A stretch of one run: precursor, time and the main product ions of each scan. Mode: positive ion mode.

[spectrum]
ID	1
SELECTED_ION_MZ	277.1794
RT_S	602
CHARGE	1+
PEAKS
165.0548, 999
147.0442, 749
221.1176, 548
203.1068, 223
277.1793, 96
259.1695, 82
133.1014, 27
149.0963, 25
119.0855, 25
93.0701, 22
185.1326, 22
107.0858, 22
217.1598, 21
81.0700, 21
119.0490, 21
157.1012, 20

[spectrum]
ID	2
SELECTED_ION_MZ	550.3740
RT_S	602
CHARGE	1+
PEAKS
104.1070, 999
550.3734, 845
132.1020, 244
178.1080, 51
86.0965, 31

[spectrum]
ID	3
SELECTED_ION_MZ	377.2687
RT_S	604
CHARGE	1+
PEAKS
285.2210, 999
377.2689, 818
267.2105, 802
201.1638, 493
131.0856, 367
173.1326, 348
159.1170, 346
133.1012, 338
187.1482, 328
145.1012, 327
81.0701, 324
119.0856, 314
121.1012, 289
95.0856, 278
135.1168, 269
93.0699, 269
161.1326, 263
175.1482, 249

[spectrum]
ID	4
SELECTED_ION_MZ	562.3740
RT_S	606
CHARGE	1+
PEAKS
104.1070, 999
562.3749, 696
132.1020, 226
178.1075, 58
86.0965, 44

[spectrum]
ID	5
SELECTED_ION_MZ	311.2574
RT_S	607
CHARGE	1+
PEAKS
311.2576, 999
81.0701, 259
83.0857, 256
95.0856, 244
97.1012, 197
121.1013, 197
135.1169, 147
93.0699, 121
109.1013, 115
107.0856, 97
237.2216, 78
123.1169, 70
219.2112, 69
149.1326, 68
79.0545, 64
97.0649, 56
137.1324, 52
111.1166, 50

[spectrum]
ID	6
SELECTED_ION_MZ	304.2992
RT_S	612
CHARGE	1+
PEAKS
304.2994, 999
91.0543, 413
212.2374, 227

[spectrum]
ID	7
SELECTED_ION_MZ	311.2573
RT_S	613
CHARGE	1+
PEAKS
311.2581, 999
81.0701, 398
95.0856, 392
121.1014, 376
83.0857, 335
109.1013, 309
97.1013, 264
135.1172, 248
237.2211, 212
93.0698, 210
107.0856, 168
149.1327, 141
219.2122, 124
123.1168, 113
97.0649, 111
133.1016, 110
145.1011, 101
95.0493, 59

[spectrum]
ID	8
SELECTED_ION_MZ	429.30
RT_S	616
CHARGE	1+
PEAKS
273.1850, 999
105.0700, 819
123.1169, 773
81.0701, 649
95.0856, 603
369.2793, 513
121.1013, 452
149.0598, 444
429.3002, 434
227.1801, 407
109.1013, 395
107.0856, 393
119.0857, 388
163.0755, 329
145.1014, 299
111.1168, 287
149.1329, 277
133.1015, 277

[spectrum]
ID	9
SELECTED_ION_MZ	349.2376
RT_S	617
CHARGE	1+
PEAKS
93.0700, 999
151.0756, 794
107.0856, 783
81.0701, 768
79.0545, 542
95.0856, 519
149.1327, 517
121.1012, 455
145.1012, 449
119.0856, 439
187.1119, 412
349.2372, 404
135.0803, 377
131.0856, 366
257.1898, 363
91.0543, 360
299.2002, 358
105.0700, 336

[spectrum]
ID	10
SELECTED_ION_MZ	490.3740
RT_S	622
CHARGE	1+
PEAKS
104.1071, 999
132.1021, 239
178.1076, 82
86.0966, 49

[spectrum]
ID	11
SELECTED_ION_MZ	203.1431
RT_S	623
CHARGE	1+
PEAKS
203.1432, 999
185.1326, 301
170.1091, 119
157.1014, 54
119.0856, 26
161.1326, 23
143.0855, 13
161.0962, 12
159.1172, 11
133.1012, 9
145.1011, 9
156.0932, 9
155.0852, 7

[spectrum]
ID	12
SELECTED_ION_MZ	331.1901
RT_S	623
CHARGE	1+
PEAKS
271.1691, 999
331.1891, 386
149.0599, 367
191.1067, 182
205.1225, 176
121.1013, 120
119.0856, 114
95.0856, 112
177.0914, 109
313.1796, 107
93.0699, 100
76.0396, 100
81.0702, 99
145.1012, 98
173.0964, 94
109.0651, 92
187.1123, 85
157.1014, 85

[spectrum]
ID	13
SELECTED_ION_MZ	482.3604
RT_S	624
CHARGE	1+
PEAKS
104.1071, 999
482.3611, 192
184.0736, 146
86.0966, 105
124.9999, 61

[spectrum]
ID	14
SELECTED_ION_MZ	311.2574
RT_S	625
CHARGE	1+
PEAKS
311.2578, 999
83.0857, 498
97.1013, 448
111.1169, 140
81.0701, 100
95.0856, 87
121.1013, 87
135.1169, 80
85.1013, 66
93.0700, 62
107.0856, 56
97.0649, 52
149.1327, 42
109.1013, 41
111.0806, 35
79.0545, 33
125.1327, 28
125.0961, 27

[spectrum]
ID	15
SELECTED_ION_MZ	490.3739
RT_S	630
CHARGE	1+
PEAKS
104.1070, 999
490.3742, 965
132.1020, 203
86.0966, 35

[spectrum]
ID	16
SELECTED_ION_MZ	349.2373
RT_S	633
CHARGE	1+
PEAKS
349.2355, 999
93.0700, 257
81.0701, 256
95.0859, 254
107.0856, 245
135.0806, 188
133.1013, 188
119.0859, 184
79.0544, 178
131.0857, 175
159.1171, 147
109.1013, 139
109.0649, 133
147.1171, 131
189.1275, 127
197.1323, 126
105.0699, 125
183.1171, 123

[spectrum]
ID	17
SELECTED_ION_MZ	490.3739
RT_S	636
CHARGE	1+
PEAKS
490.3712, 999
104.1071, 913
132.1020, 178
86.0966, 35

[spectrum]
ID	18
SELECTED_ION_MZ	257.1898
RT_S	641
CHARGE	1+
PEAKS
173.1326, 999
257.1899, 538
131.0856, 465
135.1169, 425
133.1013, 381
145.1013, 334
215.1797, 272
123.0805, 216
105.0700, 201
161.1326, 187
201.1274, 179
95.0856, 170
171.1169, 165
159.1170, 158
107.0856, 137
187.1482, 124
125.0962, 120
121.1013, 96

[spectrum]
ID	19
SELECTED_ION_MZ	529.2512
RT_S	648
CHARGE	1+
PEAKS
198.9744, 999
529.2505, 456
437.2043, 102
216.9853, 70
124.9376, 51
314.2762, 51

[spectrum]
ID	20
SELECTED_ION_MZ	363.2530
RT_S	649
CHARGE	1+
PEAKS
363.2526, 999
133.1013, 680
93.0701, 372
107.0857, 332
81.0701, 299
289.2156, 248
345.2445, 213
145.1018, 211
79.0545, 203
135.0804, 201
151.0759, 197
131.0857, 193
149.1326, 192
95.0855, 188
163.0754, 188
119.0857, 187
161.0964, 158
187.1123, 154

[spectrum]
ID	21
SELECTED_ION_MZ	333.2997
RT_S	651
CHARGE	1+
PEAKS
89.0598, 999
85.1013, 787
151.0966, 585
133.0861, 227
107.0706, 81
95.0857, 52
99.1168, 45
187.1483, 26
104.9679, 22
107.0857, 21

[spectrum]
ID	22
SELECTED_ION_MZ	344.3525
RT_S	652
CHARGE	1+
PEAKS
344.3528, 999
106.0864, 545
88.0758, 256
283.2631, 95
85.1015, 54
89.0597, 37
133.0859, 15
326.3064, 14
92.0707, 14
326.3417, 13
83.0857, 11

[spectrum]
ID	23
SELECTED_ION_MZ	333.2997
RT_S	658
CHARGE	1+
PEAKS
89.0598, 999
151.0967, 753
85.1014, 485
133.0858, 178
107.0704, 88
95.0855, 31
221.1211, 31
99.1168, 24
105.0701, 23
122.9787, 21

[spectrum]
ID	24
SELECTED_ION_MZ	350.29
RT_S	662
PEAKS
151.0967, 999
89.0599, 774
117.0547, 665
85.1013, 203
179.0917, 178
133.0860, 156
107.0704, 106
333.3007, 60
87.0440, 44
103.0754, 42
99.1170, 29
119.0704, 28

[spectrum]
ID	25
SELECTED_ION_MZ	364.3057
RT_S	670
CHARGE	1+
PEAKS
151.0966, 999
89.0598, 989
133.0859, 333
319.2843, 282
85.1013, 264
179.0915, 122
347.2802, 42
161.0808, 39
107.0703, 35
251.8576, 27
229.7384, 24
97.1017, 23
117.0913, 23
316.1161, 22
111.1178, 21
86.9844, 20

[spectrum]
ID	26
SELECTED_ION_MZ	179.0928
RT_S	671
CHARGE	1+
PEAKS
137.0823, 999
95.0604, 275
179.0931, 163
120.0557, 71
110.0714, 42
96.0555, 41
161.0820, 28

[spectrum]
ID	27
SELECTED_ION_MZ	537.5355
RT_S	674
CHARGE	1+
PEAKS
282.2790, 999
281.2950, 300
299.3055, 219
537.5356, 77

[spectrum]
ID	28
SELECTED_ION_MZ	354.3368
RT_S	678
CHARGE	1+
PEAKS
97.1013, 999
83.0857, 866
95.0856, 833
319.2995, 748
81.0702, 593
111.1169, 560
109.1013, 498
336.3259, 360
123.1170, 331
121.1015, 329
301.2890, 321
107.0860, 251
175.1487, 249
103.0754, 237
133.1015, 237
147.1169, 234
135.1168, 214
125.1324, 168

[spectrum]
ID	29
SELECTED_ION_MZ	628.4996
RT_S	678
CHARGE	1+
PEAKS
89.0598, 999
133.0862, 556
177.1123, 192
611.4761, 145
85.1014, 127
87.0441, 81
117.0909, 44
628.5000, 36
447.3435, 32
329.3040, 32
285.2795, 29
556.7574, 28
107.0698, 24
268.8194, 24
111.1167, 22
107.9632, 22

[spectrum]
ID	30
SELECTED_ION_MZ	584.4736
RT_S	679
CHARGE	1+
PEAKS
89.0598, 999
133.0861, 510
177.1123, 184
85.1013, 164
567.4465, 74
371.2285, 67
447.3473, 61
285.2783, 60
117.0911, 59
97.1011, 55
83.0857, 51
283.1746, 48
87.0443, 47
111.1167, 38
329.3054, 23
99.1170, 21

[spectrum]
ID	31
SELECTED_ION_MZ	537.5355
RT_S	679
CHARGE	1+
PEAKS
282.2789, 999
281.2949, 307
299.3055, 210
537.5347, 77
310.3095, 21

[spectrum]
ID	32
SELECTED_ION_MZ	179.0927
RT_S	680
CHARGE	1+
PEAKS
137.0823, 999
95.0604, 253
179.0930, 183
120.0555, 61
96.0557, 34
161.0823, 28
138.0664, 27
110.0712, 26

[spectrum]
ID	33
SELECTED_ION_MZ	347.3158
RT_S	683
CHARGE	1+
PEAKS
89.0598, 999
151.0964, 334
133.0862, 228
85.1014, 192
101.0589, 52
314.1160, 51

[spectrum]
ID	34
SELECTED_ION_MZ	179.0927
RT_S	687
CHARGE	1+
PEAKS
137.0823, 999
95.0605, 238
179.0930, 168
120.0558, 62
96.0556, 38
110.0716, 33
161.0825, 30
138.0661, 21

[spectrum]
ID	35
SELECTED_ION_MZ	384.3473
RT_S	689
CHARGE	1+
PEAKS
338.3416, 999
321.3160, 247
97.1013, 239
303.3043, 171
83.0856, 136
135.1169, 129
95.0856, 129
149.1328, 111
111.1169, 100
81.0701, 62
121.1013, 57
128.1073, 54
111.0805, 51
109.1011, 48
114.0912, 46
85.1011, 43
100.0754, 37
163.1480, 34

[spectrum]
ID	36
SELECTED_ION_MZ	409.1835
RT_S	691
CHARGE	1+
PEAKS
172.1156, 999
116.0530, 739
204.0873, 200

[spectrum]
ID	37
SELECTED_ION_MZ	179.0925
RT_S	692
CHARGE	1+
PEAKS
137.0823, 999
95.0605, 241
179.0930, 164
120.0557, 65
110.0714, 38
96.0556, 37
161.0825, 33
138.0662, 21
97.0397, 20

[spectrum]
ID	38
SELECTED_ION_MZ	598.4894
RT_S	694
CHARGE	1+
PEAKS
89.0598, 999
133.0861, 565
177.1122, 203
85.1014, 131
581.4635, 87
371.2288, 77
97.1013, 67
299.2960, 57
447.3464, 51
221.1385, 35
117.0910, 32
87.0443, 30
83.0856, 29
111.1166, 28

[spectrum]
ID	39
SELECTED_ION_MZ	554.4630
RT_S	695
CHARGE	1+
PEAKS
89.0598, 999
133.0860, 583
177.1123, 173
85.1013, 172
537.4359, 151
327.2018, 128
447.3467, 87
97.1014, 59
299.2943, 58
117.0912, 51
107.0706, 50
83.0857, 22
87.0441, 21

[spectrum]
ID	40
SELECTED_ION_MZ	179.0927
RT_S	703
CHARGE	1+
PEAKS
137.0823, 999
179.0929, 202
95.0605, 193
120.0557, 67
110.0714, 37
96.0557, 33
138.0666, 29
161.0829, 23

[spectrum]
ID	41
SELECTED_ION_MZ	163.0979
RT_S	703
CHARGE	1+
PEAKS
122.0715, 999
163.0981, 915
82.0528, 424
123.0792, 373
136.0871, 363
81.0450, 342
140.0820, 311
95.0605, 95
98.0714, 68
97.0761, 59
79.0294, 41
120.0556, 34
99.0555, 32
121.0759, 31

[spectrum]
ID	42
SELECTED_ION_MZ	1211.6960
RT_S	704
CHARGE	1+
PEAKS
549.2498, 999
493.2228, 183
465.2289, 128
505.2605, 115
477.2682, 52
437.2344, 35
521.2557, 31
492.2150, 30
490.2387, 26
436.2232, 24

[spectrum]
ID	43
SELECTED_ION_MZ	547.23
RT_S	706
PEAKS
503.2445, 999
519.2393, 774
475.2087, 605
463.2132, 367
547.2359, 76
488.2198, 63
491.2436, 60

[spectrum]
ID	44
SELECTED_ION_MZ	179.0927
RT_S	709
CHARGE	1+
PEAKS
137.0823, 999
95.0604, 221
179.0929, 188
120.0557, 57
96.0557, 37
161.0824, 33
110.0716, 32
138.0660, 30

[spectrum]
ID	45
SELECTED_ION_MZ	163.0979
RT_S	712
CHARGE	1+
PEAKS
122.0714, 999
163.0980, 841
136.0871, 353
81.0449, 351
82.0527, 337
123.0792, 326
140.0820, 263
95.0604, 102
98.0712, 48
97.0761, 37
79.0294, 34
120.0558, 30
121.0762, 30
107.0606, 23

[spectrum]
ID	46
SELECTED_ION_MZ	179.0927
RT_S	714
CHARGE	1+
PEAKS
137.0823, 999
95.0604, 235
179.0929, 181
120.0557, 62
96.0557, 33
161.0821, 33
110.0714, 32
138.0665, 24

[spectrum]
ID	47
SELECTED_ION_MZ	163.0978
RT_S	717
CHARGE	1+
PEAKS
122.0714, 999
163.0980, 871
136.0871, 354
82.0527, 347
123.0792, 320
81.0449, 298
140.0819, 284
95.0603, 106
98.0713, 61
97.0761, 47
120.0557, 36
79.0294, 35
121.0760, 32
107.0603, 22

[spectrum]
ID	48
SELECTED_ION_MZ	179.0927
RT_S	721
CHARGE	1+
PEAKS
137.0823, 999
95.0605, 218
179.0930, 192
120.0557, 54
96.0558, 41
110.0714, 34
161.0825, 33
138.0663, 29

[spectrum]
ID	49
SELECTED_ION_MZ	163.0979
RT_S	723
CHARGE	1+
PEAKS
122.0714, 999
163.0980, 882
123.0791, 365
81.0449, 352
136.0871, 348
82.0527, 340
140.0820, 288
95.0605, 98
98.0714, 64
97.0761, 57
79.0294, 38
121.0762, 29
120.0557, 25
99.0554, 24
83.0608, 21
146.0713, 20

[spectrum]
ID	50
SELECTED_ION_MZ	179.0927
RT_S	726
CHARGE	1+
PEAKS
137.0823, 999
95.0604, 228
179.0929, 200
120.0558, 74
96.0557, 38
161.0825, 34
110.0714, 32
138.0660, 30

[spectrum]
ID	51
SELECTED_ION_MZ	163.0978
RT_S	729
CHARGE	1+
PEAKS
122.0714, 999
163.0980, 837
81.0450, 370
136.0871, 369
82.0527, 335
123.0792, 291
140.0819, 252
95.0604, 104
97.0761, 69
98.0714, 65
79.0294, 45
121.0761, 31
120.0556, 26

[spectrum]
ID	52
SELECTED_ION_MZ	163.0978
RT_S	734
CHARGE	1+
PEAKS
122.0714, 999
163.0979, 872
136.0871, 409
81.0449, 363
82.0527, 340
123.0792, 330
140.0819, 238
95.0604, 121
98.0713, 67
97.0760, 60
79.0295, 37
121.0760, 35
120.0557, 31
99.0554, 27

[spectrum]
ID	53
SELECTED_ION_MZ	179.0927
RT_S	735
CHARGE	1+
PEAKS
137.0823, 999
95.0604, 240
179.0928, 184
120.0556, 57
161.0821, 35
138.0662, 32
96.0557, 31
110.0713, 27
97.0398, 23

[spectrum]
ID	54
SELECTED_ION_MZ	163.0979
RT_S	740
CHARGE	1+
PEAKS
122.0714, 999
163.0980, 862
136.0870, 392
82.0527, 365
81.0449, 335
123.0791, 325
140.0819, 261
95.0604, 95
98.0713, 77
97.0761, 57
79.0293, 38
120.0557, 35
121.0760, 28
99.0554, 21

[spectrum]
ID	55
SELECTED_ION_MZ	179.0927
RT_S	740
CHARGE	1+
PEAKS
137.0823, 999
95.0605, 211
179.0930, 182
120.0557, 67
96.0555, 35
110.0714, 29
161.0821, 26
138.0665, 25
122.0712, 21

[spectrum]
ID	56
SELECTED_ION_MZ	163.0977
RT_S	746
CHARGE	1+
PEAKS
122.0714, 999
163.0980, 836
82.0527, 379
81.0449, 373
136.0871, 355
123.0792, 309
140.0819, 196
95.0605, 124
97.0761, 57
98.0713, 55
121.0762, 44
120.0558, 35
79.0293, 32
146.0713, 21

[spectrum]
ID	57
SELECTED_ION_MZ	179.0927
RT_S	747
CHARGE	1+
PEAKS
137.0823, 999
95.0604, 248
179.0930, 162
120.0555, 54
110.0714, 35
161.0826, 33
96.0556, 33
138.0663, 25

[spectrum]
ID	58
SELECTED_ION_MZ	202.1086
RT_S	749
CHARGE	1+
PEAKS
161.0823, 999
120.0557, 179
179.0929, 145
202.1087, 134
93.0447, 58
121.0636, 45
134.0714, 43
79.0293, 39
119.0605, 26

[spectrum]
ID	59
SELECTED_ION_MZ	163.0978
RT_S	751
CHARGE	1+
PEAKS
122.0714, 999
163.0980, 840
81.0450, 375
136.0871, 350
82.0527, 321
123.0792, 316
140.0820, 247
95.0605, 116
98.0714, 64
97.0763, 50
79.0295, 41
121.0758, 30
120.0557, 28

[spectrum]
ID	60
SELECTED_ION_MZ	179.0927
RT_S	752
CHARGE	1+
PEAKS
137.0823, 999
95.0604, 223
179.0931, 192
120.0558, 65
96.0556, 38
110.0713, 35
161.0832, 27
97.0396, 25
138.0661, 25

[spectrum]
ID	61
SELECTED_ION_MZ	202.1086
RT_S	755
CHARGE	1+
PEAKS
161.0824, 999
202.1088, 175
120.0557, 156
179.0928, 137
93.0448, 48
79.0293, 38
121.0635, 31
134.0713, 29
119.0603, 25
95.0605, 21

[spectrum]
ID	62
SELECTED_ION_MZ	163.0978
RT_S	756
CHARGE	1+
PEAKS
122.0714, 999
163.0980, 885
82.0527, 381
136.0871, 377
81.0449, 341
123.0792, 322
140.0820, 247
95.0605, 114
97.0761, 69
98.0714, 59
79.0294, 46
120.0554, 37
99.0555, 33
105.0454, 22
121.0762, 21

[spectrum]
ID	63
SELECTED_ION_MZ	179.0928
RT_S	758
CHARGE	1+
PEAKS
137.0823, 999
95.0605, 244
179.0930, 179
120.0559, 59
96.0557, 41
110.0716, 34
161.0827, 33
138.0664, 23

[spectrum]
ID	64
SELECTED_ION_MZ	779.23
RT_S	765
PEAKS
91.0574, 999
299.0607, 376
300.0611, 361
301.0583, 329
285.0086, 304
356.0712, 294
357.0691, 272
167.0556, 240
355.0709, 237
287.0064, 233
360.0293, 230
361.0267, 226
286.0100, 209
225.0429, 197
358.0689, 181
359.0299, 181
362.0271, 159
223.0645, 149

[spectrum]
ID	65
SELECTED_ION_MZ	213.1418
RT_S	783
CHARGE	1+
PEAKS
213.1421, 999
145.0429, 316
195.1314, 193
129.0479, 183
197.1107, 91
179.0999, 53
131.0274, 40
147.0222, 25
88.0756, 8

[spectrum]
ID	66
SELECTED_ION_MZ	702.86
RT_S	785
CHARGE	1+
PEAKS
226.9519, 999
158.9644, 307
362.9273, 266
90.9767, 263
430.9154, 80
294.9377, 62

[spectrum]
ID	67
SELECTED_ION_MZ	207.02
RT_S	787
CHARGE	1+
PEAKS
115.9642, 999
133.9747, 463
184.0018, 158
156.9909, 87
165.9911, 84
116.9720, 76

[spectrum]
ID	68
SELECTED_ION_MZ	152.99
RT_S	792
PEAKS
111.9684, 999
129.9791, 566
89.0021, 455
98.0073, 276
88.9525, 274
117.9596, 124
112.0180, 106
106.9630, 96
100.0145, 92
135.9702, 86
88.0044, 71
140.9756, 59
101.0112, 43
97.0097, 40
113.9637, 34
79.9967, 27
130.0164, 23
115.9642, 22

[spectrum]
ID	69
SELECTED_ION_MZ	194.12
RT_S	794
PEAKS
194.1177, 999
135.0442, 529
111.9685, 232
170.9728, 208
142.9784, 159
129.9791, 138
141.9705, 85
125.9643, 75
155.9747, 65
82.9334, 46
118.9547, 36
143.9748, 35
102.9482, 34
178.9907, 33
107.0492, 32
108.9607, 30
147.9675, 27
147.9570, 22

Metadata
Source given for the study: environmental samples
Acquired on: Q Exactive
Study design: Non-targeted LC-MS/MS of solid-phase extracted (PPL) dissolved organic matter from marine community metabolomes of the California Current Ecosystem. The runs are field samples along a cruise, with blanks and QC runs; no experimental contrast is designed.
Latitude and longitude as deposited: 34.85 N, 121.42 W
Extract: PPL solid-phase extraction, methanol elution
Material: seawater dissolved organic matter
Method: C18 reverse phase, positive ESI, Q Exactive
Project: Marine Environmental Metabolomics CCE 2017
